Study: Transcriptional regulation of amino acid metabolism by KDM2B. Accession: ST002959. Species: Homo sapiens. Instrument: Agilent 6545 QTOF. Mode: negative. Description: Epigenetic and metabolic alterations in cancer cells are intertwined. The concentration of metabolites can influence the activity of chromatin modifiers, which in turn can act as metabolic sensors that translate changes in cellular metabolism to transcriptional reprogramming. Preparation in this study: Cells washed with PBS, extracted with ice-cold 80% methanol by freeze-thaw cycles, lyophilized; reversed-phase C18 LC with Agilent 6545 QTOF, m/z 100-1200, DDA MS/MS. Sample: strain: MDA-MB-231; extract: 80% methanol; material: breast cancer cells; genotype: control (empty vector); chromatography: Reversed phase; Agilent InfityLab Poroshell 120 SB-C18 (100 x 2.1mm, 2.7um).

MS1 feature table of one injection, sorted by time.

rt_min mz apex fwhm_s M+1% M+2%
14.12 295.0603 3.9e4 9 - -
14.13 513.0368 8.3e4 8 - -
14.13 575.0537 6.5e4 8 - -
14.14 565.0501 1.3e5 44 - -
14.14 419.0135 9.4e4 21 - -
14.14 559.0221 8.2e4 97 22 -
14.14 595.0420 6.2e4 4 - -
14.14 607.0615 4.4e4 4 - -
14.15 265.1419 9.8e4 4 - -
14.15 397.0108 6.5e4 10 - -
14.16 346.1779 1.2e5 4 17 -
14.16 339.2003 5.7e4 43 - -
14.16 635.0143 4.1e4 23 - -
14.16 409.1084 4.1e4 3 - -
14.17 521.0050 8.2e4 110 - -
14.17 571.0405 7.7e4 13 17 -
14.17 603.0079 5.0e4 6 - -
14.17 673.0519 3.7e4 21 - -
14.18 424.1192 2.5e5 5 33 -
14.18 96.9588 2.5e5 7 - -
14.18 164.9263 4.7e4 6 - -
14.19 375.0067 6.7e4 33 - -
14.20 263.1651 6.9e4 4 - -
14.20 470.1245 4.8e4 4 - -
14.20 639.0288 4.4e4 18 - -
14.21 451.0024 1.0e5 34 - -
14.21 611.0345 9.5e4 76 - -
14.21 541.0302 7.5e4 6 - -
14.21 631.0225 4.4e4 11 - -
14.22 285.2071 1.0e5 5 15 -
14.22 457.0103 8.9e4 50 - -
14.22 595.0213 6.7e4 18 - -
14.22 647.0146 5.7e4 6 - -
14.23 575.0151 6.7e4 6 - -
14.23 635.0544 3.8e4 3 - -
14.24 329.1971 4.0e4 13 - -
14.25 539.0153 6.5e4 4 - -
14.25 677.0241 3.7e4 16 - -
14.25 545.0418 7.9e4 17 - -
14.26 394.9950 6.1e4 10 - -
14.26 160.9755 5.4e4 53 - -
14.27 297.1166 2.2e5 6 15 -
14.27 615.0486 9.8e4 32 - -
14.27 481.0123 8.1e4 5 - -
14.27 461.0046 7.7e4 16 - -
14.27 577.0315 7.3e4 4 - -
14.27 459.2027 5.7e4 4 - -
14.27 301.1664 5.3e4 3 - -
14.28 287.2233 1.1e5 6 17 -
14.28 613.0323 6.1e4 27 - -
14.28 361.0102 5.7e4 33 - -
14.28 621.0396 5.2e4 94 - -
14.28 180.9880 4.9e4 8 - -
14.28 659.0331 3.7e4 13 - -
14.29 549.0175 1.1e5 94 - -
14.29 513.0181 9.5e4 18 - -
14.29 557.0246 7.9e4 146 - -
14.29 595.0406 6.7e4 4 - -
14.29 647.0550 5.4e4 3 - -
14.30 421.0106 7.7e4 6 - -
14.30 539.0331 6.3e4 10 - -
14.30 381.0175 6.1e4 58 - -
14.30 540.9920 6.1e4 3 - -
14.30 396.9912 5.4e4 55 - -
14.30 649.0332 4.0e4 43 - -
14.31 453.2868 1.9e5 6 29 -
14.31 583.0413 1.5e5 91 - -
14.31 449.0057 8.6e4 8 - -
14.31 535.0021 8.4e4 4 - -
14.31 389.0050 7.1e4 34 - -
14.31 392.9977 7.0e4 38 - -
14.31 507.0264 6.6e4 11 - -
14.31 609.0205 4.9e4 19 - -
14.31 679.0213 4.1e4 23 - -
14.32 416.9980 9.7e4 34 - -
14.32 535.0218 7.6e4 10 - -
14.32 497.1246 6.6e4 4 30 -
14.32 331.2132 4.3e4 4 - -
14.32 641.0250 3.5e4 10 - -
14.34 201.1491 2.6e5 4 13 -
14.34 339.1634 1.4e5 9 25 -
14.35 380.9981 5.3e4 8 - -
14.35 394.0580 3.7e4 6 - -
14.35 227.1648 9.0e4 5 - -
14.35 615.0096 8.6e4 3 - -
14.35 259.1917 3.7e4 7 - -
14.36 301.2023 3.5e4 6 - -
14.37 597.0180 1.2e5 84 23 -
14.37 395.2444 1.1e5 4 28 -
14.37 643.0422 7.2e4 77 - -
14.38 164.8350 4.5e4 24 - -
14.39 173.1175 1.9e5 2 - -
14.39 577.0122 7.9e4 56 - -
14.39 432.9925 6.8e4 5 - -
14.40 103.0230 8.0e4 4 - -
14.41 289.0732 7.3e4 41 - -
14.42 357.2286 6.3e4 8 25 -
14.42 287.0393 4.8e4 16 - -
14.42 164.9263 3.9e4 6 - -
14.43 629.0256 9.8e4 75 - -
